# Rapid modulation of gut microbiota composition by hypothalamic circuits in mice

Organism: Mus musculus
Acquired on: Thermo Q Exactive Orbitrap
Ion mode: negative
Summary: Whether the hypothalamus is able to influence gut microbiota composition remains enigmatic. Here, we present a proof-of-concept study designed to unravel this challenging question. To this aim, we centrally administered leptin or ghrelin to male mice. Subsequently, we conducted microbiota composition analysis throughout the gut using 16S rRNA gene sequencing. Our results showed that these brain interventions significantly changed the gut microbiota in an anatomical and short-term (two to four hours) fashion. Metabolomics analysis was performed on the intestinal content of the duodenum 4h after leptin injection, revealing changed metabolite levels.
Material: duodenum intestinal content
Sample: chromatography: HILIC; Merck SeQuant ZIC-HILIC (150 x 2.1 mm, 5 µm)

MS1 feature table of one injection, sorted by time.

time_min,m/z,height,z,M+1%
7.38,305.046,1.8e5,-,-
7.38,297.046,1.8e5,-,-
7.38,360.196,1.7e5,-,-
7.38,309.643,1.6e5,-,-
7.38,421.183,1.6e5,-,-
7.38,103.005,1.1e5,-,-
7.38,221.002,1.0e5,-,-
7.38,172.027,7.6e4,-,-
7.38,116.908,7.3e4,-,-
7.38,83.014,6.7e4,-,-
7.38,126.032,5.8e4,-,-
7.38,188.057,5.7e4,-,-
7.38,84.991,5.6e4,-,-
7.38,375.275,5.6e4,-,-
7.38,161.010,4.9e4,-,-
7.38,182.924,4.5e4,-,-
7.38,136.053,3.4e4,-,-
7.38,150.993,3.3e4,-,-
7.44,786.532,8.6e5,1,45
7.44,254.933,5.6e5,-,-
7.44,252.935,5.0e5,-,-
7.44,305.013,3.4e5,-,-
7.44,503.178,2.4e5,-,-
7.44,309.082,2.1e5,-,-
7.44,413.277,2.0e5,-,-
7.44,182.981,1.9e5,-,-
7.44,340.224,1.6e5,-,-
7.44,260.980,1.5e5,-,-
7.44,258.982,1.3e5,-,-
7.44,288.956,1.1e5,-,-
7.44,144.993,9.0e4,-,-
7.44,218.966,8.6e4,-,-
7.44,124.016,6.9e4,-,-
7.44,94.005,6.5e4,-,-
7.44,117.057,5.8e4,-,-
7.44,352.924,5.2e4,-,-
7.44,156.006,5.1e4,-,-
7.44,183.056,5.1e4,-,-
7.44,144.925,5.0e4,-,-
7.44,265.133,3.9e4,-,-
7.44,122.001,3.7e4,-,-
7.49,191.021,8.2e5,1,10
7.49,128.934,7.8e5,-,-
7.49,224.763,7.6e5,-,-
7.49,261.007,6.7e5,-,-
7.49,488.101,6.6e5,-,-
7.49,82.961,6.5e5,-,-
7.49,220.767,4.7e5,-,-
7.49,227.141,4.3e5,-,-
7.49,266.088,4.0e5,-,-
7.49,273.028,3.7e5,-,-
7.49,313.023,3.1e5,-,-
7.49,302.007,3.1e5,-,-
7.49,300.009,2.5e5,-,-
7.49,90.982,2.3e5,-,-
7.49,226.762,2.1e5,-,-
7.49,411.261,1.7e5,-,-
7.49,349.045,1.6e5,-,-
7.49,83.026,1.5e5,-,-
7.49,80.914,1.3e5,-,-
7.49,183.005,8.8e4,-,-
7.49,113.001,7.7e4,-,-
7.49,96.961,6.3e4,-,-
7.49,114.991,5.2e4,-,-
7.54,291.075,7.1e5,-,-
7.54,207.995,6.4e5,-,-
7.54,178.816,5.7e5,-,-
7.54,553.101,5.1e5,1,17
7.54,254.982,3.3e5,-,-
7.54,176.818,3.2e5,-,-
7.54,236.971,2.8e5,-,-
7.54,180.814,2.5e5,-,-
7.54,319.070,2.5e5,-,-
7.54,80.963,2.4e5,-,-
7.54,140.008,2.3e5,-,-
7.54,152.987,2.2e5,-,-
7.54,138.021,6.6e4,-,-
7.54,73.971,5.4e4,-,-
7.54,114.021,4.9e4,-,-
7.60,261.128,7.4e5,-,-
7.60,314.209,6.1e5,1,18
7.60,225.008,5.3e5,-,-
7.60,182.983,2.7e5,-,-
7.60,90.981,2.7e5,-,-
7.60,230.999,2.1e5,-,-
7.60,228.982,1.4e5,-,-
7.60,273.020,1.3e5,-,-
7.60,162.984,1.1e5,-,-
7.60,100.005,7.8e4,-,-
7.60,250.130,7.2e4,-,-
7.60,137.026,6.6e4,-,-
7.60,193.036,6.3e4,-,-
7.60,383.047,5.3e4,-,-
7.60,136.016,3.9e4,-,-
7.66,595.289,8.1e5,-,-
7.66,498.289,6.7e5,1,25
7.66,204.125,3.7e5,-,-
7.66,318.963,3.5e5,-,-
7.66,320.960,2.1e5,-,-
7.66,256.020,1.9e5,-,-
7.66,215.068,1.5e5,-,-
7.66,159.067,5.9e4,-,-
7.66,82.947,5.8e4,-,-
7.66,69.009,3.7e4,-,-
7.66,354.921,3.6e4,-,-
7.71,134.866,7.1e5,-,-
7.71,461.249,4.2e5,-,-
7.71,136.864,3.4e5,-,-
7.71,79.957,1.4e5,-,-
7.71,766.542,1.3e5,-,-
7.71,178.978,9.3e4,-,-
7.71,303.083,9.3e4,-,-
7.71,118.905,8.8e4,-,-
7.71,137.037,7.4e4,-,-
7.71,130.024,6.6e4,-,-
7.71,453.305,3.8e4,-,-
7.71,245.947,3.6e4,-,-
7.76,239.078,7.8e5,-,-
7.76,494.325,5.7e5,-,-
7.76,281.051,4.9e5,-,-
7.76,71.014,4.9e5,-,-
7.76,295.609,3.9e5,-,-
7.76,66.010,2.5e5,-,-
7.76,192.035,1.7e5,-,-
7.76,134.001,9.7e4,-,-
7.76,279.036,9.3e4,-,-
7.76,131.073,8.5e4,-,-
7.76,118.006,7.5e4,-,-
7.76,187.099,6.4e4,-,-
7.76,155.875,6.2e4,-,-
7.76,164.048,5.6e4,-,-
7.76,84.944,3.7e4,-,-
7.82,243.062,8.8e5,-,-
7.82,599.320,8.3e5,-,-
7.82,466.294,7.3e5,1,19
7.82,367.052,5.2e5,-,-
7.82,302.968,5.1e5,-,-
7.82,690.319,4.6e5,-,-
7.82,304.965,3.1e5,-,-
7.82,597.305,2.8e5,-,-
7.82,208.986,2.8e5,-,-
7.82,276.036,2.0e5,-,-
7.82,336.929,1.5e5,-,-
7.82,102.021,1.1e5,-,-
7.82,127.005,1.1e5,-,-
7.87,266.088,5.9e5,-,-
7.87,350.151,2.7e5,-,-
7.87,321.046,2.6e5,-,-
7.87,255.232,8.5e4,-,-
7.87,154.016,7.8e4,-,-
7.87,90.992,7.2e4,-,-
7.87,103.041,7.0e4,-,-
7.87,165.032,6.6e4,-,-
7.87,153.032,4.7e4,-,-
7.87,129.032,4.2e4,-,-
7.87,88.989,4.0e4,-,-
7.87,91.021,4.0e4,-,-
7.93,204.031,6.9e5,1,11
7.93,263.140,5.3e5,-,-
7.93,169.052,2.3e5,-,-
7.93,283.078,2.3e5,-,-
7.93,75.009,2.2e5,-,-
7.93,245.984,1.6e5,-,-
7.93,165.043,1.0e5,-,-
7.93,98.950,7.0e4,-,-
7.93,122.026,6.7e4,-,-
7.93,166.016,5.0e4,-,-
7.98,510.329,8.7e5,-,-
7.98,231.932,7.9e5,-,-
7.98,149.047,4.2e5,-,-
7.98,326.209,3.9e5,1,14
7.98,71.014,3.7e5,-,-
7.98,399.261,3.7e5,1,28
7.98,190.929,3.0e5,-,-
7.98,289.617,2.8e5,-,-
7.98,161.047,1.8e5,-,-
7.98,130.931,1.3e5,-,-
7.98,256.059,1.3e5,-,-
7.98,146.940,9.6e4,-,-
7.98,232.932,9.5e4,-,-
7.98,135.020,9.4e4,-,-
7.98,187.942,7.9e4,-,-
7.98,127.016,7.8e4,-,-
7.98,387.203,6.1e4,-,-
7.98,401.291,5.1e4,-,-
7.98,159.031,3.5e4,-,-
8.03,443.287,2.5e5,1,26
8.03,220.083,2.1e5,-,-
8.03,431.232,1.9e5,1,26
8.03,73.030,1.6e5,-,-
8.03,269.088,1.0e5,-,-
8.03,211.094,8.3e4,-,-
8.03,144.031,4.7e4,-,-
8.03,145.063,4.1e4,-,-
8.09,411.261,6.3e5,-,-
8.09,853.583,4.1e5,-,-
8.09,82.961,2.9e5,-,-
8.09,155.011,2.9e5,-,-
8.09,542.319,9.9e4,-,-
8.14,334.177,7.0e5,-,-
8.14,247.112,3.6e5,-,-
8.14,150.024,3.5e5,-,-
8.14,615.353,2.3e5,-,-
8.14,186.073,6.9e4,-,-
8.14,389.204,5.8e4,-,-
8.20,385.246,7.6e5,1,15
8.20,514.324,2.5e5,-,-
8.20,256.094,2.2e5,-,-
8.20,348.193,2.1e5,-,-
8.20,184.075,2.0e5,-,-
8.20,90.980,1.6e5,-,-
8.20,297.109,1.2e5,-,-
8.20,120.014,9.1e4,-,-
8.20,91.019,5.4e4,-,-
8.20,78.986,4.4e4,-,-
8.20,238.130,4.0e4,-,-
8.26,461.244,2.3e5,-,-
8.26,346.199,2.3e5,-,-
8.26,456.282,1.9e5,-,-
8.26,143.036,1.8e5,-,-
8.26,144.104,1.4e5,-,-
8.26,188.094,1.4e5,-,-
8.26,496.314,1.4e5,-,-
8.26,470.298,1.2e5,1,39
8.26,540.339,5.8e4,-,-
8.26,417.218,5.7e4,-,-
8.31,441.272,4.7e5,-,-
8.31,526.324,4.5e5,-,-
8.31,378.204,2.4e5,-,-
8.31,406.199,2.2e5,-,-
8.31,471.283,2.1e5,1,19
8.31,469.267,1.4e5,-,-
8.31,455.250,5.4e4,-,-
8.31,132.014,3.4e4,-,-
8.31,189.041,2.4e4,-,-
8.37,629.353,9.0e5,-,-
8.37,332.165,7.7e5,1,12
8.37,571.346,4.6e5,-,-
8.37,813.474,4.6e5,-,-
8.37,429.272,3.8e5,1,22
8.37,528.282,1.8e5,1,29
8.37,312.193,1.7e5,-,-
8.37,429.218,1.6e5,-,-
8.37,390.203,7.0e4,-,-
8.42,334.177,6.2e5,1,20
8.42,89.021,3.7e4,-,-
8.47,372.214,8.1e5,-,-
8.47,592.225,6.1e5,1,34
8.47,68.996,5.3e5,-,-
8.47,676.340,4.4e5,1,42
8.47,336.169,3.4e5,-,-
8.47,91.028,2.3e5,-,-
8.47,380.196,8.0e4,-,-
8.47,90.986,5.1e4,-,-
8.47,656.401,4.9e4,-,-
8.53,344.183,8.1e5,-,-
8.53,415.220,7.0e5,-,-
8.53,407.206,6.8e5,1,19
8.53,434.226,6.6e5,1,22
8.53,427.256,6.2e5,1,18
8.53,261.124,5.6e5,1,14
8.53,354.126,5.5e5,-,-
8.53,145.015,4.8e5,-,-
8.53,512.268,3.9e5,1,27
8.53,498.292,3.2e5,1,32
8.53,475.220,3.1e5,1,41
8.53,405.215,3.1e5,-,-
8.53,245.043,2.7e5,-,-
8.53,461.241,2.7e5,-,-
8.53,268.083,2.5e5,-,-
8.53,237.025,2.3e5,-,-
8.53,71.014,2.3e5,-,-
8.53,403.202,2.3e5,-,-
8.53,527.319,2.0e5,-,-
8.53,272.062,1.9e5,-,-
8.53,276.017,1.8e5,-,-
8.53,80.966,1.7e5,-,-
8.53,457.267,1.7e5,-,-
8.53,544.278,1.4e5,-,-
8.53,296.607,1.3e5,-,-
8.53,358.178,1.3e5,-,-
8.53,84.952,1.3e5,-,-
8.53,130.931,1.3e5,-,-
8.53,182.013,9.8e4,-,-
8.53,484.313,8.8e4,-,-
8.53,441.191,7.2e4,-,-
8.53,125.037,6.2e4,-,-
8.58,429.236,9.2e5,-,-
8.58,289.069,8.3e5,-,-
8.58,231.932,8.0e5,-,-
8.58,383.230,5.7e5,1,13
8.58,451.233,5.6e5,1,21
8.58,478.252,3.8e5,-,-
8.58,152.987,3.8e5,-,-
8.58,420.210,3.6e5,-,-
8.58,211.029,3.5e5,-,-
8.58,486.293,3.3e5,1,31
8.58,170.998,3.2e5,-,-
8.58,82.955,3.0e5,-,-
8.58,454.266,2.4e5,-,-
8.58,362.175,2.3e5,1,21
8.58,176.029,2.1e5,-,-
8.58,197.013,1.8e5,-,-
8.58,112.053,1.5e5,-,-
8.58,266.088,1.5e5,-,-
8.58,500.309,1.4e5,-,-
8.58,236.005,1.2e5,-,-
8.58,528.303,1.2e5,-,-
8.58,232.932,8.9e4,-,-
8.58,528.238,7.3e4,-,-
8.58,72.993,6.5e4,-,-
8.58,98.950,6.3e4,-,-
8.58,544.334,5.7e4,-,-
8.58,168.982,5.1e4,-,-
8.58,248.922,4.2e4,-,-
8.63,283.078,4.4e5,-,-
8.63,227.141,4.3e5,1,13
8.63,140.987,4.1e5,-,-
8.63,427.184,3.8e5,-,-
8.63,400.165,3.0e5,-,-
8.63,135.972,2.0e5,-,-
8.63,502.266,2.0e5,-,-
8.63,190.929,2.0e5,-,-
8.63,373.188,1.4e5,-,-
8.63,477.235,1.4e5,-,-
8.63,187.943,7.9e4,-,-
8.63,91.014,7.7e4,-,-
8.63,92.976,7.4e4,-,-
8.63,124.956,6.9e4,-,-
8.63,128.961,6.4e4,-,-
8.63,190.109,6.3e4,-,-
8.69,464.236,7.1e5,-,-
8.69,296.617,6.0e5,2,26
8.69,233.097,5.6e5,-,-
8.69,132.993,4.0e5,-,-
8.69,391.199,3.6e5,-,-
8.69,166.995,1.9e5,-,-
8.69,320.162,1.4e5,-,-
8.69,522.269,1.3e5,-,-
8.69,447.227,9.8e4,-,-
8.69,585.268,8.7e4,-,-
8.69,550.286,7.4e4,-,-
8.69,183.000,6.4e4,-,-
8.69,183.005,6.4e4,-,-
8.69,96.010,6.3e4,-,-
8.69,134.001,5.7e4,-,-
8.69,162.983,4.7e4,-,-
8.74,516.267,7.5e5,-,-
8.74,294.601,5.8e5,2,25
8.74,578.247,5.7e5,1,35
8.74,496.273,5.6e5,1,32
8.74,80.966,4.3e5,-,-
8.74,239.098,3.3e5,-,-
8.74,413.241,2.7e5,-,-
8.74,298.177,2.6e5,-,-
8.74,289.617,2.0e5,-,-
8.74,392.183,1.2e5,-,-
8.74,398.153,1.1e5,-,-
8.74,557.331,9.0e4,-,-
8.74,530.318,7.6e4,-,-
8.74,121.006,5.4e4,-,-
8.74,84.010,5.3e4,-,-
8.80,343.199,8.0e5,-,-
8.80,442.267,6.6e5,1,23
8.80,440.251,5.6e5,-,-
8.80,443.251,5.1e5,1,23
8.80,379.175,4.5e5,1,20
8.80,478.244,4.1e5,-,-
8.80,500.272,2.4e5,-,-
8.80,124.016,2.1e5,-,-
8.80,328.188,1.2e5,-,-
8.80,433.212,7.7e4,-,-
8.80,73.971,4.5e4,-,-
8.80,177.030,4.5e4,-,-
8.85,132.869,6.9e5,-,-
8.85,429.236,4.8e5,-,-
8.85,602.302,4.6e5,-,-
8.85,271.085,3.9e5,-,-
8.85,508.254,3.5e5,-,-
8.85,425.163,3.4e5,-,-
8.85,472.277,3.1e5,-,-
8.85,389.187,2.6e5,-,-
8.85,192.034,2.0e5,-,-
8.85,394.175,1.8e5,-,-
8.85,469.189,1.0e5,-,-
8.85,226.013,6.3e4,-,-
8.85,126.032,5.1e4,-,-
8.90,350.173,2.6e5,-,-
8.90,304.134,2.1e5,-,-
8.90,245.007,1.8e5,-,-
8.90,473.262,1.7e5,-,-
8.90,228.011,1.5e5,-,-
8.90,340.110,1.4e5,-,-
8.90,465.212,1.3e5,-,-
8.90,287.612,1.1e5,-,-
8.90,320.138,9.4e4,-,-
8.90,91.029,7.2e4,-,-
8.90,112.989,7.2e4,-,-
8.90,247.004,7.0e4,-,-
8.90,178.052,5.0e4,-,-
